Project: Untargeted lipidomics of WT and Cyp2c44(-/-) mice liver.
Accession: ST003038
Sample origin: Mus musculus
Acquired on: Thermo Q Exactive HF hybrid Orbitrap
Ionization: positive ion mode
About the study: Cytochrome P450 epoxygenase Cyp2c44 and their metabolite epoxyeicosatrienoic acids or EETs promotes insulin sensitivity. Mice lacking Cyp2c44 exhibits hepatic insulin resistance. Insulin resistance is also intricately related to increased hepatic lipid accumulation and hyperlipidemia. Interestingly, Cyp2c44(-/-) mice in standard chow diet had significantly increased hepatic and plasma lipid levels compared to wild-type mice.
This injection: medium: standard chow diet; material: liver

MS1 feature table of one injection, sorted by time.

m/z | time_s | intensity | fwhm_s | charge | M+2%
331.1901 | 473 | 4.1e6 | 4 | 1 | -
739.5073 | 473 | 1.7e6 | 4 | - | -
209.0805 | 473 | 1.3e6 | 9 | - | -
227.6741 | 473 | 1.3e6 | 6 | - | -
610.5755 | 473 | 1.1e6 | 6 | - | -
566.5502 | 474 | 8.6e6 | 4 | 1 | -
1142.8140 | 474 | 7.2e6 | 5 | 1 | 34
728.5234 | 474 | 6.9e6 | 7 | 1 | 12
620.4922 | 474 | 5.9e6 | 7 | 1 | -
605.4394 | 474 | 5.0e6 | 5 | 1 | -
901.5648 | 474 | 3.9e6 | 7 | - | -
850.5455 | 474 | 3.3e6 | 4 | 1 | -
347.1851 | 474 | 2.8e6 | 4 | - | -
652.4803 | 474 | 2.0e6 | 11 | 1 | -
365.3045 | 474 | 1.6e6 | 4 | - | -
998.5825 | 474 | 1.4e6 | 3 | - | -
437.3262 | 474 | 1.2e6 | 4 | - | -
1591.0547 | 474 | 1.1e6 | 4 | - | -
289.1795 | 475 | 5.7e6 | 7 | 1 | -
479.4810 | 475 | 5.2e6 | 4 | 1 | -
349.2372 | 475 | 2.3e6 | 8 | 1 | -
700.5513 | 475 | 1.7e6 | 7 | - | -
549.5220 | 475 | 1.3e6 | 5 | - | -
808.5134 | 476 | 6.0e6 | 4 | 1 | -
870.6016 | 476 | 4.5e6 | 4 | 1 | -
447.5307 | 476 | 3.5e6 | 7 | - | -
642.5304 | 476 | 3.4e6 | 4 | 1 | -
597.4872 | 476 | 2.0e6 | 4 | - | -
596.5613 | 476 | 1.8e6 | 5 | 1 | -
547.5060 | 476 | 1.7e6 | 8 | 1 | -
661.5279 | 476 | 1.6e6 | 3 | - | -
900.5611 | 477 | 8.3e6 | 7 | - | -
668.5462 | 477 | 3.6e6 | 5 | 1 | 13
790.5388 | 477 | 3.4e6 | 4 | - | -
459.3463 | 477 | 2.4e6 | 10 | 1 | -
213.6382 | 477 | 2.0e6 | 3 | - | -
213.6447 | 477 | 1.5e6 | 3 | - | -
650.6093 | 477 | 1.2e6 | 3 | - | -
213.8891 | 477 | 1.1e6 | 3 | - | -
652.5135 | 477 | 1.1e6 | 5 | - | -
822.5653 | 477 | 8.8e6 | 5 | 1 | -
814.5625 | 477 | 3.8e6 | 5 | - | -
526.5179 | 477 | 2.9e6 | 3 | - | -
698.4543 | 477 | 2.7e6 | 4 | - | -
618.4747 | 477 | 1.7e6 | 5 | 1 | -
600.4623 | 477 | 1.2e6 | 5 | - | -
682.4270 | 477 | 1.1e6 | 3 | - | -
1560.0946 | 478 | 7.1e6 | 4 | 1 | -
772.5508 | 478 | 6.8e6 | 4 | 1 | -
782.4983 | 478 | 4.9e6 | 4 | 1 | -
1558.0809 | 478 | 4.4e6 | 4 | 1 | -
1582.0809 | 478 | 4.0e6 | 4 | 1 | -
470.3653 | 478 | 2.8e6 | 4 | - | -
826.5343 | 478 | 1.5e6 | 4 | 1 | -
805.4867 | 478 | 1.5e6 | 7 | - | -
788.6053 | 478 | 1.2e6 | 6 | - | -
429.3721 | 479 | 6.5e6 | 4 | 1 | -
201.1343 | 479 | 4.5e6 | 4 | - | -
571.4355 | 479 | 3.8e6 | 6 | 1 | -
201.1404 | 479 | 3.6e6 | 4 | - | -
622.5033 | 479 | 3.1e6 | 6 | - | -
805.6459 | 479 | 2.4e6 | 4 | - | -
201.3851 | 479 | 2.2e6 | 4 | - | -
805.4692 | 479 | 2.1e6 | 6 | - | -
805.6283 | 479 | 2.1e6 | 4 | - | -
201.3911 | 479 | 1.8e6 | 4 | - | -
626.2159 | 480 | 8.3e6 | 5 | 1 | 37
924.7292 | 480 | 5.7e6 | 7 | 1 | 23
517.3434 | 480 | 3.0e6 | 7 | - | -
846.6005 | 480 | 3.0e6 | 3 | 1 | -
776.5811 | 480 | 2.8e6 | 6 | 1 | -
431.3509 | 480 | 2.0e6 | 3 | - | -
652.5507 | 480 | 1.8e6 | 11 | - | -
617.5145 | 480 | 1.1e6 | 8 | 1 | -
534.3699 | 481 | 2.6e6 | 7 | 1 | -
207.6383 | 482 | 9.7e6 | 5 | 2 | -
207.6447 | 482 | 7.4e6 | 5 | 2 | -
844.5484 | 482 | 6.4e6 | 5 | 1 | 18
207.8890 | 482 | 5.2e6 | 5 | - | -
207.8954 | 482 | 3.9e6 | 5 | - | -
830.1306 | 482 | 3.1e6 | 5 | - | -
599.5020 | 482 | 2.8e6 | 5 | 1 | -
724.4694 | 482 | 2.8e6 | 5 | 1 | -
852.5534 | 482 | 2.0e6 | 8 | - | -
906.5989 | 482 | 1.8e6 | 5 | - | -
830.9871 | 482 | 1.7e6 | 5 | - | -
771.5152 | 482 | 1.5e6 | 4 | - | -
300.9877 | 482 | 1.4e6 | 10 | - | -
831.0369 | 482 | 1.3e6 | 6 | - | -
717.5575 | 482 | 1.3e6 | 6 | 1 | -
694.4601 | 483 | 9.4e6 | 5 | 1 | -
836.5652 | 483 | 3.5e6 | 5 | - | -
838.5413 | 483 | 3.0e6 | 4 | - | -
838.5938 | 483 | 2.1e6 | 4 | 1 | -
677.4308 | 483 | 1.2e6 | 5 | - | -
748.5480 | 483 | 1.2e6 | 6 | - | -
1592.0652 | 484 | 7.3e6 | 4 | 1 | -
736.4912 | 484 | 5.3e6 | 4 | 1 | -
623.5046 | 484 | 4.2e6 | 5 | - | -
938.7451 | 484 | 4.1e6 | 6 | 1 | -
